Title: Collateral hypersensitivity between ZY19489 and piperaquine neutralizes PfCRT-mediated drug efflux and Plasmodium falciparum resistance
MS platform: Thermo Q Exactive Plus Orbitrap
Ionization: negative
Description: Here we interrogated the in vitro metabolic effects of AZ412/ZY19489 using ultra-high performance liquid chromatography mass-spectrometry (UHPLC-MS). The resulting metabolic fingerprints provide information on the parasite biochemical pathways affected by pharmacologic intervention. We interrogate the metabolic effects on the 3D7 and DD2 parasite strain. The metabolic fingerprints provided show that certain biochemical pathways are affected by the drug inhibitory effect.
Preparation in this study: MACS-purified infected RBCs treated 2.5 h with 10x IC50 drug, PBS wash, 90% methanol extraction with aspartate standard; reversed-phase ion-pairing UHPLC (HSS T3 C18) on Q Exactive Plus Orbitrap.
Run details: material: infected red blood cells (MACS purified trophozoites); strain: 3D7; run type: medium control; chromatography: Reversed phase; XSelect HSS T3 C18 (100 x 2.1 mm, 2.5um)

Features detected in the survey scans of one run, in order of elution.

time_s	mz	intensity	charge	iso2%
824	209.031	7.4e4	-	-
824	242.213	7.3e4	-	-
827	161.082	4.9e5	1	-
828	130.051	2.2e5	-	-
828	149.009	8.9e4	-	-
830	386.034	1.6e5	1	10
830	164.036	5.6e5	1	-
830	117.020	6.6e4	-	-
831	219.028	1.7e5	1	-
831	260.151	1.3e5	1	-
831	263.035	1.2e5	-	-
832	218.032	2.2e5	-	-
832	262.039	1.6e5	-	-
832	261.042	9.9e4	-	-
832	219.124	7.4e4	-	-
833	191.056	6.8e4	-	-
833	270.172	1.0e5	-	-
834	230.176	2.6e5	-	-
834	217.035	1.2e5	-	-
834	278.942	9.4e4	-	-
835	147.030	1.2e5	-	-
835	394.885	1.0e5	-	-
836	186.077	9.2e4	-	-
837	223.003	1.0e5	-	-
837	174.979	8.8e4	-	-
837	152.987	8.3e4	-	-
837	173.036	7.7e4	-	-
837	189.041	6.5e4	-	-
838	175.020	9.3e4	-	-
838	210.041	8.6e4	-	-
838	115.051	7.0e4	-	-
838	288.911	1.7e5	-	-
838	179.013	1.4e5	-	-
839	195.992	3.1e5	-	-
839	179.997	2.4e5	-	-
839	174.939	1.7e5	-	-
839	174.949	1.4e5	-	-
839	633.842	8.7e4	-	-
839	174.908	7.2e4	-	-
839	350.989	7.1e4	-	-
839	144.075	6.5e4	-	-
839	218.140	4.9e5	-	-
839	174.952	2.8e5	3	-
839	174.932	2.5e5	-	-
839	388.868	2.4e5	-	-
839	713.841	2.3e5	1	-
839	450.882	2.2e5	-	-
839	185.082	1.8e5	1	-
839	175.019	1.7e5	-	-
839	158.950	1.2e5	-	-
839	174.971	8.1e4	-	-
839	977.788	8.1e4	-	-
839	174.998	7.7e4	-	-
839	174.916	7.2e4	-	-
839	174.967	7.2e4	-	-
839	615.370	6.9e4	-	-
840	614.868	5.2e5	1	-
840	538.864	3.8e5	1	-
840	915.359	2.4e5	1	-
840	740.797	1.7e5	-	-
840	966.796	1.6e5	-	-
840	651.413	1.4e5	-	-
840	703.352	1.1e5	-	-
840	721.824	1.0e5	-	-
840	132.995	9.2e4	-	-
840	638.826	9.1e4	-	-
840	832.002	7.7e4	-	-
840	709.840	7.6e4	-	-
840	637.838	6.9e4	-	-
840	565.320	6.8e4	-	-
840	813.801	6.6e4	-	-
840	168.982	6.6e4	-	-
840	272.984	6.4e4	-	-
840	726.808	7.4e5	1	5
840	790.832	6.9e5	1	-
840	724.832	3.9e5	-	-
840	264.952	3.9e5	-	-
840	357.911	3.6e5	-	-
840	199.957	3.4e5	-	-
840	626.847	3.0e5	1	-
840	714.829	2.7e5	-	-
840	739.395	2.5e5	1	-
840	625.859	2.3e5	1	19
840	564.832	2.1e5	-	-
840	254.104	2.0e5	-	-
840	533.875	1.6e5	-	-
840	951.904	1.4e5	-	-
840	641.324	9.5e4	-	-
840	809.806	9.3e4	-	-
840	900.797	9.1e4	-	-
840	542.857	7.4e4	-	-
840	706.843	6.2e4	-	-
840	855.408	6.1e4	-	-
841	127.578	4.4e5	-	-
841	827.377	3.1e5	-	-
841	710.836	2.5e5	-	-
841	902.773	2.2e5	-	-
841	801.823	1.7e5	-	-
841	802.811	1.5e5	-	-
841	553.341	1.3e5	-	-
841	213.973	1.1e5	-	-
841	890.793	1.1e5	-	-
841	791.334	9.0e4	2	-
841	549.855	7.9e4	-	-
841	770.872	7.1e4	-	-
841	839.356	6.6e4	-	-
841	943.390	6.6e4	-	-
841	384.904	6.2e4	-	-
842	534.871	5.8e5	1	5
842	214.969	3.8e5	-	-
842	274.882	2.3e5	1	-
842	662.931	1.0e5	-	-
842	545.859	8.9e4	-	-
842	136.041	8.8e4	-	-
842	462.862	8.0e4	-	-
842	186.936	7.6e4	-	-
842	350.933	3.0e5	-	-
842	176.056	2.6e5	-	-
842	220.046	1.9e5	-	-
842	526.902	1.0e5	-	-
842	889.806	9.5e4	-	-
842	161.009	8.3e4	-	-
842	537.876	6.9e4	-	-
842	477.338	6.6e4	-	-
842	679.996	6.3e4	-	-
842	465.359	6.3e4	-	-
843	174.981	2.4e5	-	-
843	174.942	2.1e5	-	-
843	729.306	6.1e4	-	-
843	174.974	2.6e5	-	-
843	579.797	2.6e5	-	-
843	350.930	2.0e5	-	-
843	755.762	1.5e5	-	-
843	350.969	8.9e4	-	-
843	350.876	7.1e4	-	-
844	486.966	5.3e5	1	-
844	174.940	2.1e5	-	-
844	174.894	1.3e5	-	-
844	268.133	9.4e4	-	-
844	174.627	1.0e5	-	-
845	403.833	6.2e5	-	-
846	189.077	3.5e5	-	-
846	131.072	3.0e5	-	-
846	247.073	1.8e5	1	-
846	198.077	1.1e5	-	-
846	127.077	6.5e4	-	-
847	174.940	1.8e5	-	-
847	174.973	1.4e5	-	-
847	159.066	3.1e5	1	-
847	256.960	2.3e5	-	-
847	275.068	8.4e4	-	-
848	201.077	7.1e5	-	-
849	136.077	1.7e5	-	-
849	174.981	8.2e4	-	-
849	272.931	6.3e4	-	-
849	470.871	2.1e5	-	-
849	130.944	1.1e5	-	-
849	646.836	9.5e4	-	-
849	194.921	7.3e4	-	-
849	157.992	6.3e4	-	-
850	624.853	4.1e5	-	-
850	174.961	2.3e5	-	-
850	191.020	2.1e5	-	-
850	177.040	1.3e5	-	-
850	299.045	1.3e5	-	-
850	272.916	1.2e5	-	-
850	201.982	9.2e4	-	-
850	280.910	7.4e4	-	-
850	188.093	6.9e4	-	-
850	173.010	6.7e4	-	-
850	196.932	4.9e5	-	-
850	440.133	1.5e5	1	-
850	568.839	1.3e5	-	-
850	501.801	7.9e4	-	-
850	851.973	7.8e4	-	-
850	174.974	6.3e4	-	-
851	472.847	7.4e4	-	-
852	546.856	4.1e5	-	-
852	392.874	2.8e5	-	-
852	198.992	1.7e5	-	-
852	538.101	9.6e4	-	-
852	254.950	8.6e4	-	-
852	847.066	7.3e4	-	-
852	671.101	6.6e4	-	-
852	172.062	6.1e4	-	-
852	195.927	7.1e5	-	-
852	598.012	6.9e5	1	12
852	216.910	6.1e5	-	-
852	468.860	2.8e5	-	-
852	676.009	2.5e5	-	-
852	183.978	2.0e5	-	-
852	273.924	1.5e5	-	-
852	825.132	1.2e5	1	-
852	773.977	1.2e5	-	-
852	198.919	9.9e4	-	-
852	372.896	7.3e4	-	-
853	292.895	7.1e5	-	-
853	520.015	5.0e5	1	18
853	176.917	5.0e5	-	-
853	139.971	4.2e5	-	-
